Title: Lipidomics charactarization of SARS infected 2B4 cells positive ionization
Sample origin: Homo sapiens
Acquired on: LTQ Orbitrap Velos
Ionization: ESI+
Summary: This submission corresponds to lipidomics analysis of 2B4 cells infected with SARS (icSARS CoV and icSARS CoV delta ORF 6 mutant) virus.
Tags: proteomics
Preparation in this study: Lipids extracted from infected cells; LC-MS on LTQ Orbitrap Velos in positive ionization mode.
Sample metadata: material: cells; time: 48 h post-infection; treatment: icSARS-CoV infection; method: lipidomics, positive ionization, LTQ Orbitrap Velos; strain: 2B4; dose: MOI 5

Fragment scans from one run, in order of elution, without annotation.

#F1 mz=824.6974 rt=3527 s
146.9810 27
184.0724 999
185.0761 42
252.2675 34
264.2674 208
266.2831 57
278.2827 269
280.2984 103
292.2984 544
296.2932 22
310.3089 40
644.6299 82
646.6459 44
683.5912 27
765.5679 20

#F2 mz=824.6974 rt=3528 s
184.0162 76
292.2788 25
632.6833 61
644.6917 999
645.3749 42
646.6888 113
662.6948 448
683.6395 113
765.6245 164
766.6551 32
781.6467 30

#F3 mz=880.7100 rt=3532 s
184.0113 999
184.9440 61
592.5215 35
697.7042 22
739.6924 202
793.5585 31
798.6887 27
821.7335 54
862.7912 27
863.5142 93

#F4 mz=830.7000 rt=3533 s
184.0021 219
184.9821 39
668.6857 999
669.3962 42
689.7003 155
771.5737 20
812.7874 24

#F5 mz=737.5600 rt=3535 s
95.0854 48
107.0832 23
109.1013 35
121.1005 40
133.1005 27
135.1169 30
146.9815 48
155.0091 101
184.0724 999
185.0761 339
186.0771 228
211.0356 60
236.0618 26
378.8893 23
398.3531 23
488.7277 22
625.4755 31
681.5380 54

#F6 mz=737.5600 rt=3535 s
184.0117 999
185.0637 392
186.1451 409
263.2312 656
301.2686 135
351.2185 186
475.3527 362
591.5966 718
596.6879 197
601.5038 267
613.5998 627
639.6304 184
663.4710 160
681.6043 957
701.7255 147
702.6909 646
719.5547 606
720.5541 476

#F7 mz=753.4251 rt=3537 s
339.9864 156
361.3651 329
362.2410 35
364.2661 25
379.3653 999
392.3361 167
393.2708 136
612.6645 25
734.8423 29
735.7040 95
736.4276 340

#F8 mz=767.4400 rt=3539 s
184.0152 528
184.9978 42
339.9695 151
375.3926 365
393.3714 999
526.3461 43
586.7144 40
587.5981 34
620.7408 38
625.5630 102
626.5603 673
642.6891 68
643.6310 35
707.5237 184
708.5319 118
711.5959 54
749.7539 118
750.4454 312

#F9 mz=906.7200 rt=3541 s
184.0087 999
184.8834 67
592.4868 109
646.5680 58
723.7814 72
770.7084 62
782.6215 24
824.7122 58
847.0051 38
888.6802 26
889.8204 71

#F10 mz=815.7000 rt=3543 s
184.0049 999
652.7333 141
653.7042 885
797.7169 230

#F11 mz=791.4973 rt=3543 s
183.9924 444
184.9855 85
185.9997 29
321.9094 108
417.4345 326
435.4362 709
605.6186 115
606.5789 999
649.6401 36
650.6478 115
667.5299 21
731.5036 39
732.6154 23
774.3312 165

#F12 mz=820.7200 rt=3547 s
184.0170 999
184.9900 291
186.0107 153
549.5145 28
640.7235 32
679.6712 22
761.6652 30
801.7873 62
802.7585 85

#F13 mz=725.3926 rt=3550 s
333.3421 244
340.0060 191
351.3538 999
352.0056 33
361.2985 93
362.2664 128
364.2995 367
365.2764 313
601.6037 24
627.6576 24
666.5632 232
669.5892 36
682.6248 32
706.8451 33
707.6989 186
708.4076 542

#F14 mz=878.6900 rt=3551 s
184.0395 999
577.6575 35
579.5941 39
605.7197 35
695.6753 29
737.6936 507
761.6154 32
818.8579 28
819.7628 74
861.7266 28

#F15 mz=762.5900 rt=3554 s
184.0145 999
185.0126 221
186.0035 87
577.5269 158
621.6223 25

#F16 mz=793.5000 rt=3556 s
183.9929 678
185.0396 102
321.9182 212
322.9591 100
323.9707 109
417.4437 482
418.4246 254
419.4211 421
435.4092 948
436.4330 609
437.4435 999
607.8694 84
608.6674 239
612.6540 134
651.6201 71
652.5522 847
734.6105 79
776.3578 589

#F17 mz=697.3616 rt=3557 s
209.1601 25
254.0544 60
255.1123 27
305.3777 168
311.3692 93
323.2834 999
340.0357 265
573.5582 112
599.6396 74
638.5115 26
640.6127 45
641.5838 222
661.7194 21
678.7296 569
679.6847 807
680.3550 800

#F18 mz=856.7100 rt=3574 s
184.0369 999
185.0231 73
694.7238 58
714.7827 20
715.7222 152
769.6104 32
796.6800 189
797.6530 200
838.7952 77
856.7053 65

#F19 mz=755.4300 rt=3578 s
339.9565 162
341.9634 156
361.3542 358
362.3430 176
363.3065 364
364.2464 265
379.3472 999
380.3952 512
381.3797 654
392.2931 611
393.2737 579
572.5142 112
614.6791 589
695.5034 568
696.4952 756
699.5961 113
737.6034 573
738.3878 790

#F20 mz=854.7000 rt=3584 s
184.0207 999
185.0294 21
504.3826 44
655.5923 43
692.7429 75
712.7579 32
713.6793 866
714.3769 31
794.6542 126
795.6346 73
796.7534 63
836.6014 32
837.5494 22

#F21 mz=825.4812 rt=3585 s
184.0298 99
451.4719 219
452.4712 757
627.5851 291
685.6516 39
766.6546 84
767.6329 46
808.0798 27
809.4407 999
810.1126 24

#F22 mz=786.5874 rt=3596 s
184.0276 582
294.2767 23
339.2639 84
364.2280 46
367.3115 25
390.2676 31
392.2788 999
393.1156 20
395.3566 329
420.2975 108
423.3726 24
448.3497 467
474.3829 56
476.3847 24
645.7177 33
768.6605 214

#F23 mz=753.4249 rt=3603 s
339.9912 174
361.3370 390
362.2507 62
364.3742 37
365.3417 33
379.3807 999
390.3184 24
392.3036 259
393.2997 217
612.5956 35
697.6523 22
709.6038 32
710.5757 24
734.7035 31
735.7877 148
736.4492 312

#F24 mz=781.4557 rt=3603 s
184.0243 37
339.9805 125
389.3951 396
392.3484 41
393.2981 23
407.4044 999
420.3405 31
640.6068 26
656.7390 209
657.6874 124
721.5766 48
722.5008 26
763.8352 73
764.4517 247

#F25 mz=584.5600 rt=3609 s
123.0499 28
219.1778 30
244.1689 187
298.3092 584
299.3123 999
300.3155 531
311.2929 415
312.2961 920
313.2990 426
317.3248 34
318.3239 45
343.1657 27
516.8260 29
577.5031 29

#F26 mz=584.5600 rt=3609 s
244.1323 176
298.2968 729
299.3015 999
300.2873 312
311.2903 509
312.2923 966
313.2796 379
314.2778 48
524.6377 59
566.5266 227
567.4651 234

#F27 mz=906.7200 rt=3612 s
183.9819 999
185.0076 88
185.9679 31
340.9933 38
355.0467 93
429.0597 132
577.9396 23
592.5284 40
605.6400 23
606.6989 23
620.5402 63
646.5858 78
723.8269 78
765.6989 131
824.8164 29
847.6538 92
888.7639 60
889.6381 27

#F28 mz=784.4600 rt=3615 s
183.9947 498
340.0687 57
341.9669 141
389.3950 114
390.3851 391
391.4572 120
392.3593 139
407.4050 319
408.4114 999
409.4182 324
410.4101 333
600.5387 124
601.6011 40
723.5443 55
724.5371 601
725.5202 261
766.6677 160
767.4489 366

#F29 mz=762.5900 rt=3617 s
184.0062 999
184.9983 240
186.0030 77
378.2838 28
577.5355 325
621.6008 83
762.5990 41

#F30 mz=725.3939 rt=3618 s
333.3566 187
339.9684 181
351.3373 755
361.2580 213
362.2886 303
364.2534 999
365.2756 823
542.5348 35
584.6614 34
601.6646 45
627.6606 93
666.5236 660
667.2398 26
669.6100 55
681.5178 37
682.5030 69
707.5472 365
708.4327 384
